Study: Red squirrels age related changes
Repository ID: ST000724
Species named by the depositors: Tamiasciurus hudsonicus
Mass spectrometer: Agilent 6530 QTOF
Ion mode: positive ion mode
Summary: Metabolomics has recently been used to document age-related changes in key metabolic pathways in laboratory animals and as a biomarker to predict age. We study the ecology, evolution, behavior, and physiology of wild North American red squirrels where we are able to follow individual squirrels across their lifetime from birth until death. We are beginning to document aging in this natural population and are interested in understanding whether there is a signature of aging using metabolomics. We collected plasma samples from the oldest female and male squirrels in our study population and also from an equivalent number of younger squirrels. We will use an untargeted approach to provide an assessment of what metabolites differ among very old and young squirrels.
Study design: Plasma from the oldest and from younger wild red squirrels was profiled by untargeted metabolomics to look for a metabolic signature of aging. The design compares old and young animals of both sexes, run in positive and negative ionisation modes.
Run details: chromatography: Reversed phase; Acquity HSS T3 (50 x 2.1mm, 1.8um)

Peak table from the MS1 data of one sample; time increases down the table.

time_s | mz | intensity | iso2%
29 | 141.006 | 3.4e3 | -
29 | 188.917 | 5.6e3 | -
30 | 130.966 | 1.7e4 | -
30 | 143.998 | 6.6e3 | -
30 | 81.522 | 4.0e3 | -
30 | 318.876 | 3.8e3 | -
30 | 97.485 | 1.0e4 | -
30 | 88.953 | 9.1e3 | -
30 | 105.473 | 8.5e3 | -
30 | 66.020 | 8.2e3 | -
30 | 142.034 | 6.1e3 | -
30 | 171.992 | 5.1e3 | -
31 | 182.963 | 1.6e4 | -
31 | 117.998 | 1.4e4 | -
31 | 128.016 | 1.2e4 | -
31 | 114.988 | 8.8e3 | -
31 | 218.912 | 8.4e3 | -
31 | 68.983 | 7.3e3 | -
31 | 266.016 | 4.6e3 | -
31 | 184.962 | 4.6e3 | -
31 | 116.986 | 3.6e3 | -
31 | 393.877 | 3.5e3 | -
31 | 156.015 | 3.4e3 | -
31 | 118.499 | 3.4e3 | -
31 | 385.902 | 2.9e3 | -
31 | 474.834 | 1.4e4 | -
31 | 265.016 | 1.4e4 | -
31 | 442.879 | 1.2e4 | -
31 | 312.922 | 1.0e4 | 38
31 | 414.885 | 7.8e3 | -
31 | 588.814 | 7.5e3 | -
31 | 216.940 | 5.8e3 | -
31 | 398.905 | 5.7e3 | -
31 | 444.877 | 5.1e3 | -
31 | 369.925 | 4.8e3 | -
31 | 416.881 | 4.5e3 | -
31 | 267.014 | 4.3e3 | -
31 | 284.926 | 4.1e3 | -
31 | 400.904 | 3.6e3 | -
31 | 515.848 | 3.6e3 | -
31 | 302.900 | 3.3e3 | -
31 | 160.993 | 3.2e3 | -
31 | 353.947 | 3.2e3 | -
32 | 133.097 | 8.3e3 | -
32 | 572.840 | 7.4e3 | -
32 | 130.085 | 5.8e3 | -
32 | 116.071 | 3.7e3 | -
32 | 147.112 | 2.0e4 | -
32 | 396.886 | 5.2e3 | -
33 | 282.906 | 1.5e4 | -
33 | 350.894 | 1.3e4 | -
33 | 266.928 | 1.2e4 | -
33 | 204.957 | 1.1e4 | -
33 | 64.016 | 9.7e3 | -
33 | 418.879 | 9.6e3 | -
33 | 668.837 | 4.6e3 | -
33 | 532.861 | 4.2e3 | -
33 | 616.826 | 3.5e3 | -
33 | 480.853 | 3.5e3 | -
33 | 548.841 | 3.3e3 | -
33 | 272.945 | 1.9e4 | -
33 | 356.909 | 1.8e4 | -
33 | 492.885 | 1.5e4 | -
33 | 408.920 | 1.3e4 | -
33 | 304.896 | 1.2e4 | -
33 | 340.932 | 9.5e3 | -
33 | 554.855 | 6.9e3 | -
33 | 622.842 | 5.9e3 | -
33 | 538.876 | 5.6e3 | -
33 | 606.865 | 5.2e3 | -
33 | 372.883 | 5.1e3 | -
33 | 508.859 | 4.2e3 | -
33 | 169.094 | 3.9e3 | -
34 | 294.939 | 1.1e4 | -
34 | 378.900 | 1.1e4 | -
34 | 174.938 | 1.0e4 | -
34 | 106.950 | 9.3e3 | -
34 | 258.899 | 7.3e3 | -
34 | 122.924 | 5.3e3 | -
34 | 712.821 | 3.4e3 | -
34 | 234.895 | 8.7e3 | -
34 | 422.884 | 3.7e3 | -
35 | 191.077 | 2.1e4 | -
35 | 218.921 | 1.9e4 | -
35 | 177.061 | 6.6e3 | -
35 | 381.024 | 4.0e3 | -
35 | 402.824 | 4.0e3 | -
35 | 400.827 | 3.3e3 | -
35 | 274.881 | 3.2e3 | -
35 | 206.895 | 1.1e4 | -
35 | 114.893 | 5.1e3 | -
35 | 264.854 | 3.2e3 | -
36 | 112.896 | 9.7e3 | -
38 | 320.949 | 9.4e3 | -
38 | 280.173 | 6.1e3 | -
39 | 121.051 | 1.7e4 | -
39 | 119.071 | 9.3e3 | -
39 | 76.059 | 6.1e3 | -
39 | 154.036 | 7.0e3 | -
39 | 145.029 | 6.6e3 | -
40 | 739.058 | 6.4e3 | -
40 | 539.094 | 5.5e3 | -
40 | 733.049 | 4.2e3 | -
40 | 418.985 | 3.2e3 | -
40 | 761.035 | 3.0e3 | -
40 | 695.093 | 9.7e3 | -
40 | 717.075 | 7.0e3 | -
40 | 711.067 | 5.4e3 | -
40 | 674.114 | 3.7e3 | -
40 | 755.035 | 3.2e3 | -
41 | 645.120 | 1.7e4 | -
41 | 965.205 | 1.0e4 | -
41 | 987.186 | 5.9e3 | -
41 | 981.177 | 5.3e3 | 31
41 | 647.119 | 3.1e3 | -
41 | 229.151 | 1.7e4 | -
41 | 169.033 | 1.5e4 | -
41 | 667.105 | 9.7e3 | -
41 | 80.946 | 7.4e3 | -
41 | 270.955 | 3.2e3 | -
41 | 527.070 | 3.2e3 | -
42 | 359.041 | 1.8e4 | -
42 | 140.065 | 8.1e3 | -
42 | 194.115 | 3.6e3 | -
42 | 192.030 | 7.7e3 | -
43 | 258.979 | 4.1e3 | -
43 | 551.070 | 2.0e4 | -
43 | 567.043 | 8.9e3 | 14
43 | 573.050 | 3.5e3 | -
43 | 887.123 | 3.2e3 | -
43 | 787.063 | 3.0e3 | -
44 | 529.088 | 2.0e4 | 8
44 | 451.006 | 1.6e4 | -
44 | 332.057 | 1.1e4 | -
44 | 665.017 | 7.7e3 | -
44 | 466.981 | 7.3e3 | -
44 | 444.998 | 7.1e3 | -
44 | 765.078 | 6.9e3 | -
44 | 781.050 | 3.8e3 | -
44 | 680.989 | 3.6e3 | -
44 | 545.055 | 3.1e3 | -
44 | 252.971 | 1.6e4 | 9
44 | 643.033 | 1.3e4 | -
44 | 310.113 | 1.3e4 | -
44 | 147.074 | 8.0e3 | -
44 | 90.054 | 4.2e3 | -
44 | 193.034 | 3.9e3 | -
44 | 253.060 | 3.6e3 | -
45 | 160.060 | 2.2e4 | -
45 | 139.002 | 2.1e4 | -
45 | 175.023 | 1.9e4 | -
45 | 147.028 | 1.7e4 | -
45 | 157.012 | 1.3e4 | -
45 | 615.035 | 6.9e3 | -
45 | 111.007 | 6.5e3 | -
45 | 212.007 | 4.7e3 | -
45 | 308.021 | 3.8e3 | -
45 | 210.060 | 3.4e3 | -
45 | 645.125 | 1.9e4 | 15
45 | 943.224 | 1.7e4 | 16
45 | 959.196 | 7.6e3 | 28
46 | 247.092 | 8.3e3 | -
46 | 523.071 | 6.5e3 | 7
46 | 119.016 | 3.0e3 | -
47 | 623.137 | 9.8e3 | 9
47 | 937.206 | 3.4e3 | 32
48 | 623.134 | 1.0e4 | 9
48 | 952.169 | 4.0e3 | 21
48 | 915.226 | 3.5e3 | 16
48 | 189.087 | 2.0e4 | -
48 | 930.194 | 4.2e3 | 20
48 | 166.026 | 3.8e3 | -
49 | 930.187 | 3.9e3 | 21
49 | 187.069 | 4.5e3 | -
50 | 160.131 | 7.4e3 | -
50 | 152.055 | 3.6e3 | -
51 | 135.004 | 1.0e4 | -
51 | 175.008 | 4.1e3 | -
51 | 638.101 | 3.0e3 | -
51 | 197.006 | 6.5e3 | -
51 | 219.020 | 5.0e3 | -
51 | 110.012 | 4.3e3 | -
51 | 359.043 | 3.2e3 | -
51 | 205.031 | 3.1e3 | -
52 | 346.010 | 5.2e3 | -
52 | 170.032 | 3.1e3 | -
53 | 55.055 | 1.0e4 | -
53 | 140.067 | 6.7e3 | -
54 | 84.045 | 9.2e3 | -
54 | 192.034 | 4.0e3 | -
54 | 259.098 | 3.5e3 | -
55 | 217.133 | 3.1e3 | -
55 | 186.112 | 1.2e4 | -
56 | 269.123 | 3.3e3 | -
56 | 267.057 | 3.2e3 | -
56 | 148.096 | 9.5e3 | -
56 | 203.138 | 5.8e3 | -
56 | 156.076 | 3.8e3 | -
57 | 414.737 | 1.4e4 | -
57 | 204.063 | 8.2e3 | -
57 | 207.873 | 3.6e3 | -
57 | 139.046 | 3.0e3 | -
58 | 175.117 | 4.8e3 | -
58 | 144.605 | 4.2e3 | -
58 | 131.086 | 4.2e3 | -
58 | 84.080 | 4.6e3 | -
58 | 286.149 | 4.6e3 | -
58 | 205.032 | 4.3e3 | -
58 | 158.117 | 3.7e3 | -
58 | 172.040 | 3.2e3 | -
59 | 184.082 | 4.0e3 | -
59 | 252.973 | 5.5e3 | -
59 | 177.087 | 4.8e3 | -
60 | 166.061 | 4.4e3 | -
60 | 56.050 | 3.4e3 | -
60 | 236.998 | 1.3e4 | -
60 | 191.019 | 4.9e3 | -
61 | 221.095 | 1.1e4 | 8
61 | 405.027 | 1.1e4 | -
61 | 591.037 | 7.2e3 | -
62 | 361.063 | 2.3e4 | 4
62 | 423.009 | 6.8e3 | -
62 | 280.139 | 6.5e3 | -
62 | 282.120 | 5.2e3 | -
62 | 168.101 | 6.9e3 | -
62 | 148.046 | 5.6e3 | -
63 | 235.092 | 1.8e4 | -
63 | 615.035 | 1.3e4 | 8
63 | 308.022 | 1.9e4 | -
63 | 210.061 | 1.7e4 | -
63 | 111.008 | 1.3e4 | -
63 | 409.022 | 1.2e4 | -
63 | 193.034 | 1.2e4 | 4
63 | 438.981 | 7.7e3 | -
63 | 175.108 | 6.6e3 | -
63 | 437.973 | 5.0e3 | -
63 | 116.103 | 3.9e3 | -
63 | 61.039 | 3.7e3 | -
63 | 262.128 | 3.0e3 | -
64 | 212.008 | 1.3e4 | -
64 | 429.025 | 1.0e4 | -
65 | 136.508 | 4.3e3 | -
66 | 137.046 | 1.6e4 | -
67 | 123.054 | 5.1e3 | -
67 | 318.119 | 4.4e3 | -
67 | 159.026 | 3.4e3 | -
68 | 203.053 | 7.1e3 | -
68 | 114.065 | 3.2e3 | -
71 | 166.068 | 6.5e3 | -
73 | 152.032 | 1.9e4 | -
73 | 84.045 | 7.5e3 | -
73 | 197.006 | 3.9e3 | -
75 | 269.161 | 1.5e4 | -
77 | 148.096 | 1.2e4 | -
77 | 154.047 | 1.2e4 | -
77 | 294.177 | 5.2e3 | -
77 | 132.068 | 5.2e3 | -
77 | 147.595 | 3.7e3 | -
77 | 90.055 | 3.5e3 | -
78 | 153.040 | 5.0e3 | -
79 | 101.023 | 3.5e3 | -
79 | 219.138 | 3.5e3 | -
79 | 147.041 | 3.2e3 | -
80 | 220.037 | 7.8e3 | -
81 | 123.044 | 5.4e3 | -
82 | 221.095 | 2.0e4 | -
82 | 229.155 | 1.9e4 | -
82 | 173.091 | 5.9e3 | -
83 | 267.059 | 4.4e3 | -
84 | 113.034 | 5.9e3 | -
85 | 127.037 | 5.7e3 | -
87 | 426.247 | 8.4e3 | -
87 | 160.097 | 3.3e3 | -
88 | 241.155 | 3.6e3 | -
90 | 69.070 | 5.0e3 | -
91 | 233.149 | 1.1e4 | -
92 | 247.057 | 3.5e3 | -
93 | 176.066 | 3.9e3 | -
94 | 260.161 | 3.1e3 | -
94 | 231.084 | 1.9e4 | -
95 | 322.188 | 1.3e4 | -
96 | 155.084 | 4.3e3 | -
96 | 145.035 | 3.4e3 | -
98 | 134.107 | 1.7e4 | -
99 | 164.074 | 3.6e3 | -
99 | 276.145 | 3.6e3 | -
100 | 199.084 | 9.6e3 | -
102 | 129.064 | 4.0e3 | -
103 | 174.124 | 5.4e3 | -
103 | 342.842 | 3.0e3 | -
103 | 105.529 | 3.8e3 | -
103 | 150.051 | 3.6e3 | -
104 | 130.069 | 6.3e3 | -
105 | 175.046 | 7.3e3 | -
105 | 255.817 | 3.0e3 | -
107 | 154.051 | 1.2e4 | -
108 | 350.085 | 4.8e3 | -
109 | 203.061 | 3.8e3 | -
109 | 189.008 | 3.9e3 | -
110 | 152.071 | 8.6e3 | -
111 | 274.825 | 3.9e3 | -
111 | 298.896 | 4.2e3 | -
111 | 299.147 | 3.6e3 | -
112 | 168.064 | 3.9e3 | -
113 | 302.178 | 7.7e3 | -
113 | 269.113 | 4.2e3 | -
113 | 303.147 | 3.9e3 | -
115 | 58.066 | 7.8e3 | -
115 | 184.045 | 4.3e3 | -
115 | 145.034 | 6.2e3 | -
117 | 294.153 | 4.1e3 | -
121 | 262.164 | 4.9e3 | -
122 | 203.053 | 3.2e3 | -
123 | 294.106 | 3.2e3 | -
124 | 233.127 | 1.3e4 | -
124 | 465.246 | 4.2e3 | -
124 | 158.003 | 4.0e3 | -
126 | 203.139 | 1.7e4 | -
127 | 457.452 | 6.1e3 | -
127 | 457.703 | 6.0e3 | -
128 | 189.123 | 1.1e4 | -
128 | 206.638 | 7.8e3 | -
128 | 139.037 | 3.5e3 | -
128 | 97.969 | 3.0e3 | -
129 | 215.138 | 7.6e3 | -
129 | 244.140 | 5.5e3 | -
130 | 271.093 | 3.2e3 | -
132 | 176.075 | 3.4e3 | -
133 | 84.960 | 6.0e3 | -
134 | 192.066 | 1.3e4 | -
134 | 167.055 | 4.1e3 | -
134 | 193.067 | 3.8e3 | -
135 | 343.170 | 6.9e3 | -
135 | 188.067 | 4.4e3 | -
137 | 350.085 | 1.0e4 | -
137 | 328.103 | 4.4e3 | -
138 | 152.071 | 1.7e4 | -
138 | 345.130 | 3.9e3 | -
138 | 227.139 | 2.9e3 | -
140 | 151.096 | 5.3e3 | -
140 | 367.151 | 4.5e3 | -
141 | 247.129 | 1.1e4 | -
143 | 346.158 | 5.3e3 | -
143 | 182.985 | 3.8e3 | -
144 | 141.959 | 1.6e4 | -
145 | 125.986 | 1.5e4 | -
145 | 279.102 | 5.3e3 | -
145 | 172.976 | 5.1e3 | -
145 | 127.072 | 3.2e3 | -
151 | 214.085 | 6.3e3 | -
151 | 427.199 | 4.8e3 | -
152 | 84.930 | 5.3e3 | -
152 | 449.181 | 4.4e3 | -
153 | 247.094 | 1.9e4 | -
153 | 121.018 | 9.1e3 | -
153 | 204.007 | 3.6e3 | -
153 | 118.053 | 3.3e3 | -
154 | 131.016 | 1.5e4 | -
154 | 342.123 | 1.3e4 | 5
155 | 103.023 | 5.5e3 | -
156 | 239.046 | 5.5e3 | -
161 | 223.086 | 5.7e3 | -
162 | 221.116 | 1.3e4 | -
163 | 199.143 | 1.5e4 | -
163 | 143.066 | 3.5e3 | -
165 | 97.969 | 3.2e3 | -
167 | 132.102 | 4.0e3 | -
170 | 290.168 | 4.8e3 | -
172 | 168.063 | 6.1e3 | -
172 | 157.083 | 4.3e3 | -
173 | 311.125 | 4.0e3 | -
174 | 169.096 | 6.4e3 | -
175 | 199.108 | 3.3e3 | -
176 | 125.070 | 3.0e3 | -
176 | 300.672 | 1.8e4 | -
177 | 141.959 | 1.7e4 | -
177 | 158.003 | 4.5e3 | -
178 | 203.139 | 4.0e3 | -
183 | 227.139 | 5.5e3 | -
185 | 423.719 | 7.7e3 | -
185 | 282.121 | 5.0e3 | -
187 | 172.071 | 1.8e4 | -
189 | 116.028 | 3.3e3 | -
191 | 171.063 | 5.5e3 | -
192 | 426.207 | 4.9e3 | -
192 | 426.607 | 4.1e3 | -
192 | 355.506 | 3.9e3 | -
192 | 355.340 | 3.3e3 | -
192 | 426.406 | 5.9e3 | -
192 | 284.821 | 5.1e3 | -
196 | 146.117 | 3.9e3 | -
197 | 118.086 | 4.0e3 | -
203 | 220.118 | 6.4e3 | -
204 | 242.101 | 3.5e3 | -
207 | 182.985 | 4.5e3 | -
209 | 225.123 | 4.0e3 | -
210 | 261.102 | 6.1e3 | -
211 | 59.050 | 3.9e3 | -
211 | 315.136 | 3.4e3 | -
212 | 280.130 | 4.0e3 | -
